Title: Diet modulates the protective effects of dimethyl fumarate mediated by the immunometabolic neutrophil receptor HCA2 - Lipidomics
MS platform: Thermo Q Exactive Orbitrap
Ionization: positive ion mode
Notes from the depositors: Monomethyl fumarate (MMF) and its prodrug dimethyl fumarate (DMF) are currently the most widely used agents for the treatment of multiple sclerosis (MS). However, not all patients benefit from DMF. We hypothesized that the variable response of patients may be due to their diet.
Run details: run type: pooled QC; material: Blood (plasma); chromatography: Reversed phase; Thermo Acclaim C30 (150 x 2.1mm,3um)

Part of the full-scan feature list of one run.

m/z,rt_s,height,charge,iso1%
1024.771,1008,6.3e5,1,71
987.674,1008,6.1e5,1,40
1279.524,1008,6.1e5,2,80
990.647,1008,5.8e5,1,50
1123.649,1008,5.1e5,1,68
1058.632,1008,4.7e5,1,46
1055.662,1008,4.3e5,1,87
963.628,1008,4.3e5,1,41
1720.359,1008,4.1e5,-,-
906.173,1008,3.9e5,-,-
1031.614,1008,3.8e5,1,59
1191.635,1008,3.3e5,1,52
1126.621,1008,3.3e5,1,61
872.177,1008,3.2e5,-,-
1313.016,1008,3.0e5,-,-
840.644,1008,2.7e5,-,-
874.750,1008,2.6e5,1,52
1007.645,1008,2.6e5,1,58
974.158,1008,2.6e5,-,-
798.693,1008,2.4e5,-,-
780.550,1008,2.2e5,1,67
844.678,1011,2.4e6,1,52
629.548,1011,1.3e6,1,50
912.768,1011,1.3e6,1,64
866.659,1011,4.8e5,1,73
933.694,1011,4.1e5,1,93
624.592,1011,3.3e5,-,-
1259.622,1011,2.3e5,1,60
917.720,1013,5.4e6,1,61
828.683,1013,3.1e6,1,58
877.727,1013,2.2e6,1,54
998.757,1013,8.6e5,1,70
937.608,1013,4.5e5,-,-
954.788,1013,4.4e5,1,58
940.798,1013,2.7e5,1,67
905.715,1013,2.3e5,-,-
1649.373,1015,1.1e6,1,103
794.688,1017,1.0e7,1,50
812.699,1017,8.3e6,1,50
632.634,1017,4.6e6,1,46
786.639,1017,7.5e5,1,48
614.624,1017,6.6e5,1,47
902.666,1017,6.0e5,1,55
1646.371,1017,4.7e5,1,106
891.706,1020,8.2e5,1,58
865.689,1020,5.2e5,1,53
1038.642,1020,3.4e5,1,49
920.313,1021,8.2e6,1,90
650.646,1021,2.0e6,1,49
670.611,1021,1.6e6,1,44
630.619,1021,8.8e5,1,49
648.630,1021,4.9e5,1,45
894.696,1023,3.5e6,1,58
672.628,1023,2.2e6,1,49
675.555,1023,2.1e6,1,45
739.586,1023,1.4e6,1,48
734.631,1023,9.9e5,1,53
916.676,1023,3.3e5,1,51
765.603,1027,1.0e6,1,54
760.647,1027,8.6e5,1,52
1000.777,1027,8.2e5,1,67
841.720,1027,3.6e5,-,-
789.602,1028,2.7e6,1,54
784.648,1028,2.2e6,1,56
805.578,1028,4.1e5,-,-
701.572,1028,2.5e5,1,53
1590.443,1030,2.3e5,1,125
646.613,1031,2.4e6,1,44
624.631,1031,1.7e6,1,47
684.629,1031,5.5e5,1,45
1054.301,1031,5.3e5,1,105
606.620,1031,4.6e5,1,41
644.637,1033,2.3e5,1,46
915.707,1037,2.0e6,1,60
870.697,1039,4.3e6,1,57
769.612,1039,2.1e6,1,51
747.631,1039,2.0e6,1,55
910.752,1039,1.2e6,1,60
785.588,1039,5.2e5,-,-
477.337,1039,4.2e5,1,35
485.400,1039,3.4e5,1,34
792.689,1039,3.1e5,1,60
819.725,1039,2.3e5,1,19
892.677,1040,4.0e5,1,64
733.614,1040,3.2e5,-,-
976.775,1040,3.1e5,1,67
836.696,1040,2.5e5,-,-
690.638,1042,4.7e6,1,48
668.656,1042,4.2e6,1,48
650.646,1042,6.6e5,1,45
986.759,1042,2.9e5,1,65
618.619,1043,6.3e6,1,46
636.630,1043,3.2e6,1,43
1294.235,1043,8.0e5,1,93
1326.262,1043,4.4e5,1,100
600.609,1046,6.9e5,1,45
867.704,1046,4.1e5,1,55
674.585,1046,3.4e5,1,47
705.581,1047,3.4e5,1,45
765.601,1050,3.8e6,1,52
917.721,1050,1.4e6,-,-
781.577,1050,4.6e5,-,-
919.687,1050,2.8e5,-,-
851.699,1052,9.1e5,1,52
760.645,1054,2.9e6,1,52
848.695,1054,8.2e5,1,55
829.716,1055,6.0e6,1,51
912.764,1055,1.5e6,1,54
905.876,1055,5.7e5,1,67
808.699,1055,4.4e5,-,-
859.697,1055,3.5e5,-,-
826.711,1055,3.0e5,-,-
896.706,1055,2.7e5,-,-
774.637,1055,2.6e5,-,-
1372.119,1058,4.6e6,1,105
725.638,1058,4.2e6,1,59
893.527,1058,1.3e6,1,58
1424.130,1058,1.1e6,1,86
886.746,1058,1.1e6,1,60
962.752,1058,9.1e5,1,61
727.664,1058,7.3e5,-,-
698.626,1058,7.3e5,-,-
339.032,1058,7.2e5,-,-
747.524,1058,6.3e5,-,-
1176.854,1058,6.3e5,1,47
1314.134,1058,6.1e5,1,102
984.735,1058,5.8e5,-,-
339.283,1058,5.7e5,-,-
748.529,1058,5.3e5,-,-
1587.323,1058,4.7e5,-,-
599.502,1058,4.7e5,-,-
1667.452,1058,3.9e5,-,-
939.789,1058,3.8e5,1,82
860.731,1058,3.7e5,-,-
789.620,1058,3.7e5,-,-
771.568,1058,3.4e5,-,-
827.715,1058,3.4e5,-,-
910.520,1058,3.1e5,-,-
897.713,1058,3.0e5,-,-
801.583,1058,3.0e5,-,-
647.557,1058,2.8e5,-,-
607.391,1058,2.7e5,-,-
879.741,1060,4.6e6,1,56
757.554,1060,3.6e6,1,65
853.726,1060,3.5e6,1,54
914.778,1060,3.2e6,1,56
684.564,1060,3.1e6,1,48
888.763,1060,2.4e6,1,50
634.647,1060,1.7e6,1,47
689.518,1060,1.1e6,1,41
774.542,1060,1.1e6,1,50
825.540,1060,9.8e5,1,59
961.518,1060,9.8e5,1,67
597.487,1060,5.9e5,1,47
988.770,1060,5.5e5,1,93
975.533,1060,5.1e5,-,-
904.713,1060,5.1e5,-,-
1029.503,1060,5.0e5,1,61
740.669,1060,4.1e5,-,-
383.329,1060,3.8e5,-,-
883.499,1060,3.6e5,-,-
282.278,1060,3.1e5,-,-
935.708,1060,2.9e5,-,-
865.685,1060,2.8e5,-,-
1142.818,1060,2.5e5,-,-
1377.205,1062,5.7e6,1,105
411.345,1062,5.1e6,1,27
994.328,1062,4.8e6,1,94
919.733,1062,3.9e6,1,63
893.719,1062,3.2e6,1,65
856.713,1062,1.2e6,1,57
783.571,1062,9.0e5,-,-
858.693,1062,7.3e5,-,-
1403.221,1062,5.0e5,-,-
751.653,1062,4.7e5,-,-
627.533,1062,4.6e5,-,-
966.806,1062,4.3e5,-,-
878.696,1062,3.9e5,1,61
842.693,1062,2.9e5,-,-
731.556,1065,2.7e6,1,48
628.372,1065,2.3e6,-,-
906.716,1065,1.0e6,-,-
1298.140,1065,9.4e5,1,86
465.393,1065,7.6e5,-,-
911.673,1065,5.7e5,-,-
715.649,1065,3.5e5,-,-
836.647,1065,3.5e5,-,-
841.688,1065,2.6e5,-,-
1272.125,1068,1.0e6,1,89
608.632,1068,1.0e6,1,46
1328.207,1068,5.2e5,-,-
960.785,1068,3.5e5,1,64
1365.220,1068,3.2e5,-,-
626.607,1068,2.8e5,-,-
1408.178,1069,6.4e6,1,89
1434.194,1069,2.6e6,1,89
638.643,1069,2.2e6,1,46
660.625,1069,1.8e6,1,40
631.562,1069,1.3e6,1,42
1128.313,1069,9.4e5,1,104
549.487,1069,7.9e5,1,41
620.633,1069,4.6e5,1,52
817.628,1069,3.5e5,1,50
565.554,1069,3.2e5,1,54
789.654,1069,2.7e5,-,-
757.573,1071,4.2e6,1,59
605.547,1071,2.0e6,1,49
764.675,1071,1.9e6,1,55
523.471,1071,1.0e6,1,37
1324.156,1071,7.5e5,1,84
1350.169,1071,2.6e5,-,-
1460.210,1073,4.4e6,1,103
786.659,1073,1.5e6,1,56
777.671,1073,6.7e5,-,-
778.664,1073,6.4e5,1,44
809.586,1073,5.3e5,-,-
736.576,1073,4.3e5,1,52
804.682,1073,4.1e5,1,51
719.618,1073,3.2e5,1,63
830.697,1075,2.1e6,1,48
791.615,1075,1.5e6,1,53
547.471,1075,7.6e5,1,40
852.681,1075,2.5e5,1,79
683.594,1077,5.7e5,-,-
682.670,1077,4.0e5,-,-
704.652,1077,3.8e5,1,49
964.740,1077,3.0e5,1,77
884.709,1077,2.4e5,1,89
650.645,1079,1.1e7,1,46
1322.264,1079,4.0e6,1,97
1391.238,1079,3.9e6,1,91
614.623,1079,2.4e6,1,48
1339.206,1079,8.9e5,1,90
688.600,1079,7.5e5,1,39
1365.222,1079,5.3e5,1,100
740.614,1079,3.6e5,-,-
602.623,1079,3.6e5,1,39
1741.475,1079,3.5e5,-,-
969.695,1079,3.2e5,1,65
264.268,1079,2.8e5,-,-
1014.749,1079,2.6e5,1,70
709.695,1079,2.6e5,1,47
1019.709,1079,2.4e5,1,63
1417.254,1082,5.1e5,1,82
958.750,1082,2.6e5,1,68
762.661,1083,2.6e6,1,55
767.616,1083,2.5e6,1,52
895.736,1083,2.0e6,1,61
921.751,1083,1.7e6,1,64
880.715,1083,9.4e5,1,61
601.519,1083,5.0e5,1,42
735.569,1083,4.5e5,-,-
917.794,1083,4.4e5,-,-
575.504,1083,4.1e5,1,42
891.782,1083,3.4e5,-,-
963.706,1083,2.2e5,1,42
917.721,1085,2.1e6,1,64
912.766,1085,1.5e6,1,62
599.504,1085,8.1e5,1,41
1443.270,1085,4.9e5,1,92
491.410,1085,4.9e5,-,-
870.727,1085,4.3e5,-,-
817.607,1085,4.2e5,1,58
771.650,1085,3.6e5,1,40
888.710,1085,3.3e5,1,66
893.664,1085,2.9e5,1,44
862.710,1085,2.7e5,1,71
617.587,1085,2.3e5,1,47
788.677,1087,6.8e6,1,53
793.632,1087,5.9e6,1,55
891.705,1087,1.5e6,1,58
657.580,1087,1.2e6,1,45
886.751,1087,9.5e5,1,61
699.594,1087,6.6e5,1,45
843.734,1087,6.3e5,1,59
809.608,1087,5.9e5,-,-
721.579,1087,5.7e5,1,46
652.624,1087,2.9e5,1,43
846.695,1089,1.1e6,1,55
837.655,1089,4.0e5,1,57
711.569,1090,1.6e6,1,54
481.426,1090,5.8e5,1,32
703.586,1092,3.5e6,1,47
698.630,1092,2.3e6,1,47
872.711,1092,1.8e6,1,55
507.441,1092,2.7e5,1,36
719.560,1092,2.6e5,1,58
817.633,1094,3.4e6,1,57
812.678,1094,3.2e6,1,60
1068.351,1094,1.9e6,1,107
729.601,1094,1.4e6,1,49
724.646,1094,1.0e6,1,56
833.608,1094,4.5e5,1,71
843.648,1096,4.9e5,1,63
961.669,1096,4.1e5,1,84
1036.769,1096,2.4e5,1,67
940.742,1097,3.0e6,1,65
945.695,1097,2.7e6,1,66
919.736,1097,1.8e6,1,58
888.765,1097,1.1e6,1,61
1202.336,1097,9.3e5,1,113
838.693,1097,5.1e5,1,55
1014.789,1097,4.2e5,1,58
1813.495,1097,2.2e5,1,146
990.753,1099,1.3e6,1,75
995.711,1099,1.2e6,1,70
819.643,1099,7.6e5,-,-
1040.768,1099,5.6e5,1,82
1045.726,1099,5.3e5,1,80
914.725,1099,5.1e5,1,56
919.680,1099,4.6e5,1,69
674.642,1102,3.5e6,1,49
652.660,1102,3.1e6,1,48
939.705,1102,1.0e6,-,-
934.750,1102,9.7e5,1,62
634.650,1102,5.4e5,1,53
622.650,1102,5.0e5,1,42
846.731,1104,6.1e5,1,62
645.488,1104,4.8e5,1,39
1469.264,1104,3.6e5,1,109
750.661,1104,3.1e5,1,45
806.739,1104,2.6e5,1,51
862.750,1104,2.5e5,1,71
864.708,1106,3.1e6,1,61
833.584,1106,2.9e6,1,62
869.663,1106,2.4e6,1,58
840.685,1106,2.1e6,1,62
1612.232,1106,1.8e6,1,121
854.676,1106,1.4e6,1,67
853.681,1106,8.7e5,-,-
869.721,1106,6.9e5,-,-
713.550,1106,6.4e5,1,54
777.618,1106,6.2e5,1,51
941.804,1106,4.1e5,1,91
885.637,1106,3.8e5,1,43
603.441,1106,3.6e5,1,42
856.748,1106,3.6e5,1,26
671.504,1106,3.0e5,1,53
755.616,1106,2.7e5,1,55
763.603,1106,2.5e5,1,62
535.378,1106,2.5e5,-,-
699.535,1106,2.3e5,-,-
659.503,1106,2.2e5,1,58
967.819,1110,8.2e5,1,70
686.642,1111,2.2e6,1,48
646.650,1111,1.2e6,1,53
990.790,1111,6.5e5,1,66
664.660,1111,5.5e5,1,49
1012.770,1111,4.5e5,1,61
1034.753,1111,2.8e5,1,77
1016.808,1111,2.6e5,1,63
793.632,1113,4.3e6,1,54
788.676,1113,4.2e6,1,55
687.569,1113,9.3e5,1,46
908.735,1113,4.4e5,1,59
809.608,1113,3.8e5,-,-
913.691,1113,3.7e5,1,55
971.710,1115,1.2e7,1,70
921.693,1115,3.5e6,1,66
987.683,1115,1.6e6,1,72
933.906,1115,8.9e5,1,70
895.678,1116,3.3e6,1,65
1021.725,1116,2.0e6,1,64
994.784,1116,3.6e5,-,-
890.722,1119,5.8e6,1,69
1016.767,1119,3.7e6,1,68
910.747,1119,1.3e6,1,50
1667.320,1119,1.0e6,-,-
859.696,1119,8.6e5,1,66
1515.256,1119,5.2e5,-,-
521.508,1119,3.4e5,-,-
699.597,1119,3.0e5,-,-
1459.284,1121,9.3e6,1,97
916.738,1121,9.0e6,1,66
733.573,1121,8.3e6,1,51
753.670,1121,4.2e6,1,48
785.585,1121,3.4e6,1,76
767.689,1121,3.1e6,-,-
1428.184,1121,2.9e6,1,85
914.780,1121,2.6e6,1,81
1454.197,1121,2.5e6,1,103
779.686,1121,2.5e6,-,-
721.633,1121,2.3e6,1,60
888.764,1121,2.2e6,1,74
1143.365,1121,2.1e6,1,72
811.600,1121,1.8e6,1,52
893.719,1121,1.6e6,-,-
854.742,1121,1.5e6,1,83
780.679,1121,1.5e6,-,-
921.563,1121,1.3e6,1,46
989.549,1121,1.2e6,-,-
1480.206,1121,1.1e6,-,-
960.763,1121,9.5e5,1,42
775.557,1121,9.2e5,-,-
802.575,1121,9.2e5,1,49
881.758,1121,8.5e5,-,-
853.575,1121,8.2e5,1,75
947.578,1121,7.7e5,-,-
628.375,1121,3.8e5,-,-
493.424,1124,8.3e6,1,35
